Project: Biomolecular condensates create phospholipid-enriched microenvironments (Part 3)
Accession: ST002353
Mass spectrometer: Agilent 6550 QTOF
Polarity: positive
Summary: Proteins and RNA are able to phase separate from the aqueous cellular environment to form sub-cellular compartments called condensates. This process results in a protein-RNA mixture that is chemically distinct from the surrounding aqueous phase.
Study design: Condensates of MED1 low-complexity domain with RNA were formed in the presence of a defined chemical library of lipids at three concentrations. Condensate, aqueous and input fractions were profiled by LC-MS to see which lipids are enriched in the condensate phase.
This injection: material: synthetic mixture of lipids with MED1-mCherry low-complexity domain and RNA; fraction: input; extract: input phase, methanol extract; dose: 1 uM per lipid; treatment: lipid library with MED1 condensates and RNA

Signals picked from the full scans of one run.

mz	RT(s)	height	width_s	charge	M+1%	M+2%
1009.170	1119	2.6e3	47	-	-	-
401.208	1119	2.2e3	7	-	-	-
258.207	1119	2.1e3	6	-	-	-
154.049	1119	1.8e3	9	-	-	-
195.102	1120	6.5e3	106	-	-	-
287.197	1120	4.3e3	77	-	-	-
263.126	1120	3.8e3	96	-	-	-
253.107	1120	3.8e3	76	-	-	-
382.242	1120	2.7e3	37	-	-	-
345.275	1120	2.4e3	7	-	-	-
208.133	1120	2.2e3	10	-	-	-
261.221	1121	3.1e3	64	-	-	-
185.117	1121	3.1e3	50	-	-	-
197.118	1121	2.6e3	23	-	-	-
171.102	1121	2.4e3	11	-	-	-
314.270	1121	2.3e3	15	-	-	-
137.096	1121	2.2e3	7	-	-	-
317.172	1122	2.1e4	118	-	-	-
106.086	1122	2.1e4	34	-	-	-
307.300	1122	9.5e3	52	1	25	-
322.914	1122	6.4e3	99	-	-	-
184.144	1122	4.3e3	96	-	-	-
227.128	1122	3.9e3	64	-	-	-
289.175	1122	3.4e3	92	-	-	-
129.065	1122	3.2e3	27	-	-	-
449.338	1122	2.9e3	95	-	-	-
111.090	1122	2.8e3	16	-	-	-
127.075	1122	2.5e3	7	-	-	-
148.998	1122	2.0e3	9	-	-	-
287.235	1123	5.5e3	9	-	-	-
349.305	1123	3.4e3	64	-	-	-
314.239	1123	3.2e3	86	-	-	-
226.187	1123	3.0e3	11	-	-	-
245.079	1123	2.7e3	72	-	-	-
119.086	1124	9.4e3	66	-	-	-
171.138	1124	5.5e3	69	-	-	-
245.187	1124	3.7e3	27	-	-	-
195.064	1124	3.5e3	15	-	-	-
123.081	1124	2.9e3	27	-	-	-
250.224	1124	2.6e3	14	-	-	-
270.174	1124	2.4e3	20	-	-	-
266.255	1124	1.8e3	12	-	-	-
267.158	1125	1.0e4	228	-	-	-
255.157	1125	6.7e3	90	-	-	-
223.127	1125	5.6e3	23	-	-	-
292.160	1125	5.4e3	68	-	-	-
278.146	1125	3.6e3	28	-	-	-
321.205	1125	3.2e3	10	-	-	-
207.136	1125	2.7e3	20	-	-	-
280.202	1125	2.5e3	11	-	-	-
295.261	1125	2.4e3	26	-	-	-
260.188	1125	2.4e3	8	-	-	-
179.142	1125	2.3e3	17	-	-	-
308.191	1125	2.1e3	9	-	-	-
413.269	1126	5.1e3	99	-	-	-
341.273	1126	4.6e3	35	-	-	-
217.105	1126	4.0e3	63	-	-	-
364.182	1126	3.2e3	68	-	-	-
359.243	1126	2.8e3	8	-	-	-
421.333	1126	2.8e3	35	-	-	-
207.174	1126	2.8e3	55	-	-	-
241.145	1126	2.7e3	22	-	-	-
213.149	1127	5.3e3	73	-	-	-
204.122	1127	4.2e3	70	-	-	-
321.275	1127	3.6e3	88	-	-	-
256.192	1127	3.2e3	97	-	-	-
278.263	1127	3.1e3	10	-	-	-
357.310	1127	2.9e3	31	-	-	-
280.206	1127	2.5e3	7	-	-	-
270.142	1127	2.4e3	5	-	-	-
339.038	1128	3.5e3	93	-	-	-
285.133	1128	3.3e3	28	-	-	-
309.279	1128	3.1e3	38	-	-	-
267.230	1128	3.1e3	54	-	-	-
415.244	1128	2.9e3	14	-	-	-
239.199	1128	2.9e3	29	-	-	-
233.190	1128	2.6e3	27	-	-	-
366.096	1128	2.6e3	6	-	-	-
223.095	1129	9.0e3	122	-	-	-
304.900	1129	5.3e3	70	-	-	-
264.196	1129	3.9e3	101	-	-	-
213.112	1129	3.8e3	85	-	-	-
282.279	1130	4.0e3	52	-	-	-
243.195	1130	3.5e3	96	-	-	-
257.210	1130	3.4e3	97	-	-	-
363.321	1130	3.3e3	39	-	-	-
107.049	1130	2.5e3	13	-	-	-
292.193	1131	3.7e3	91	-	-	-
319.225	1131	3.6e3	97	-	-	-
232.155	1131	3.5e3	41	-	-	-
275.236	1131	3.4e3	14	-	-	-
337.236	1132	7.9e3	11	-	-	-
95.085	1132	4.1e3	57	-	-	-
102.055	1132	3.6e3	34	-	-	-
297.278	1132	3.3e3	100	-	-	-
203.143	1132	2.9e3	39	-	-	-
342.227	1133	7.6e3	53	-	-	-
291.193	1133	7.2e3	126	-	-	-
643.345	1133	4.3e3	23	-	-	-
271.226	1133	4.0e3	92	-	-	-
